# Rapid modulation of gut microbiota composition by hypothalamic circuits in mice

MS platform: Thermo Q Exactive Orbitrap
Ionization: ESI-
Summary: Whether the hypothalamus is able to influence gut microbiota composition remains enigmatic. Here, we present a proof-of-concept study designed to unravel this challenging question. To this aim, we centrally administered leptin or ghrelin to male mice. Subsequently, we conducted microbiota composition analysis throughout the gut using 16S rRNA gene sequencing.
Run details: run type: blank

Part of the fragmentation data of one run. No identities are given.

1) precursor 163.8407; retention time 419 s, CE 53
66.010 : 100
79.047 : 5
91.989 : 8
117.054 : 5
145.863 : 18
163.841 : 58

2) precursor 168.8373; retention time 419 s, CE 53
61.988 : 80
69.010 : 30
79.958 : 13
86.072 : 9
91.989 : 14
122.896 : 100
124.887 : 13
157.959 : 11
160.185 : 12
168.837 : 36

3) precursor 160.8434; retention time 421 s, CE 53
91.991 : 1
160.843 : 100

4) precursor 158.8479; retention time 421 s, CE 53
68.996 : 35
80.075 : 3
91.989 : 3
129.167 : 3
158.848 : 100

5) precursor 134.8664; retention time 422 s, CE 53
54.987 : 1
82.941 : 1
91.992 : 2
134.867 : 100

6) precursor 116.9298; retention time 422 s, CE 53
73.030 : 4
91.990 : 4
99.927 : 100
116.930 : 54

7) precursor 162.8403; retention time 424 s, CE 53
55.045 : 1
61.988 : 1
87.885 : 1
88.036 : 1
91.992 : 1
118.994 : 1
123.069 : 1
162.840 : 100

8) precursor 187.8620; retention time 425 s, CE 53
61.988 : 100
141.869 : 86
159.880 : 41
187.862 : 9

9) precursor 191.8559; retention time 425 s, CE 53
61.988 : 100
66.010 : 5
143.867 : 3
145.864 : 57
163.874 : 37
191.857 : 6

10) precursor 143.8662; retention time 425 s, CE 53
64.437 : 25
91.989 : 40
143.867 : 100

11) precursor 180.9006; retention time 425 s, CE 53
69.910 : 5
83.026 : 21
87.926 : 8
92.921 : 100
136.911 : 16
153.089 : 5

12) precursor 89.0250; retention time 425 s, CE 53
53.533 : 9
54.242 : 9
64.224 : 10
71.223 : 9
72.973 : 9
77.394 : 10
79.369 : 10
89.025 : 100

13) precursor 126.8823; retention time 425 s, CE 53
52.990 : 5
82.947 : 100
91.990 : 12
126.882 : 22

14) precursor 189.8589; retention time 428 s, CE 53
61.988 : 100
143.866 : 71
161.877 : 44
189.859 : 7

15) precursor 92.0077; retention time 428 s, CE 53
53.684 : 70
76.659 : 100

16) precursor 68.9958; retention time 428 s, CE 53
51.084 : 100

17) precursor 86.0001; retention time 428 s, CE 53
53.076 : 6
57.598 : 6
60.766 : 6
66.246 : 6
74.891 : 7
80.362 : 8
83.811 : 7
86.000 : 100

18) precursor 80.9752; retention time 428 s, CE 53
60.400 : 100
60.702 : 89
75.171 : 91

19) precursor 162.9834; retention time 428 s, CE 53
118.994 : 100

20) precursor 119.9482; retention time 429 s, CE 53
50.862 : 4
53.021 : 5
54.464 : 5
54.685 : 4
59.522 : 4
61.988 : 100
64.880 : 5
65.270 : 5
66.117 : 4
69.889 : 5
81.509 : 5
98.461 : 5
104.323 : 5

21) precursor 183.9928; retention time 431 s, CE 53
68.996 : 100
69.999 : 48
91.993 : 5
112.987 : 11
113.990 : 24
130.914 : 3
137.907 : 27

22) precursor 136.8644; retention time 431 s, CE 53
91.991 : 3
92.921 : 8
93.035 : 5
108.901 : 3
136.864 : 100

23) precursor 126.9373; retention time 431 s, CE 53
82.946 : 100
91.916 : 6
91.991 : 10

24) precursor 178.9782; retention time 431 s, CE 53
79.958 : 5
84.991 : 100
90.925 : 6
91.991 : 6
117.966 : 6
141.893 : 6
158.952 : 10

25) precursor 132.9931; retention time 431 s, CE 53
68.996 : 100
88.985 : 4
103.076 : 5
112.987 : 15

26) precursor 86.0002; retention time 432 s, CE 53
58.491 : 89
58.597 : 100
68.693 : 85

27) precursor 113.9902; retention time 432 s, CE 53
68.996 : 98
69.999 : 100
73.963 : 9
91.991 : 19

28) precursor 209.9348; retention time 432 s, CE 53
61.989 : 47
68.950 : 40
80.026 : 42
91.990 : 100
179.062 : 53
198.107 : 45

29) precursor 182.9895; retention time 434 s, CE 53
68.996 : 100
112.987 : 28

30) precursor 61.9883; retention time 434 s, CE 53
61.988 : 100

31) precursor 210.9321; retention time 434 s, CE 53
68.996 : 100
71.083 : 7
76.971 : 8
87.115 : 7
91.990 : 9
129.111 : 8
154.949 : 40

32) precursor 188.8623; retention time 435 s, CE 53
61.988 : 100
62.985 : 11
85.931 : 6
91.994 : 4
94.989 : 3
100.955 : 6
103.921 : 4
111.941 : 3
124.089 : 4
124.893 : 9
141.869 : 8
142.870 : 38
159.879 : 5
160.880 : 24
188.863 : 4

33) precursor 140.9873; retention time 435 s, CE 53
55.335 : 6
68.996 : 100
73.555 : 6
76.970 : 7
78.299 : 6
81.713 : 7
85.117 : 6
123.325 : 6

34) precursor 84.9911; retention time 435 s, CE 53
50.685 : 5
62.145 : 5
64.845 : 6
67.234 : 5
67.681 : 5
69.064 : 6
79.011 : 6
84.991 : 100

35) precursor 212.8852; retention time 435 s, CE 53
61.988 : 89
68.996 : 20
91.992 : 17
120.900 : 100
150.917 : 10
156.945 : 12
172.940 : 9
173.145 : 8
184.903 : 26
208.897 : 8

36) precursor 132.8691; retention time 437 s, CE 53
59.044 : 1
68.996 : 18
91.992 : 1
112.987 : 4
132.869 : 100

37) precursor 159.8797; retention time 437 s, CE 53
61.988 : 37
87.964 : 3
141.869 : 100
159.880 : 75

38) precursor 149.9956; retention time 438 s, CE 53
91.989 : 26
91.993 : 30
106.006 : 41
115.158 : 20
149.996 : 100

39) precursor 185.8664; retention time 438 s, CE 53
61.988 : 100
139.874 : 71
139.904 : 9
157.885 : 43
185.867 : 6

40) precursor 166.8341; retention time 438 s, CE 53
68.996 : 53
69.009 : 20
159.892 : 7
166.835 : 100
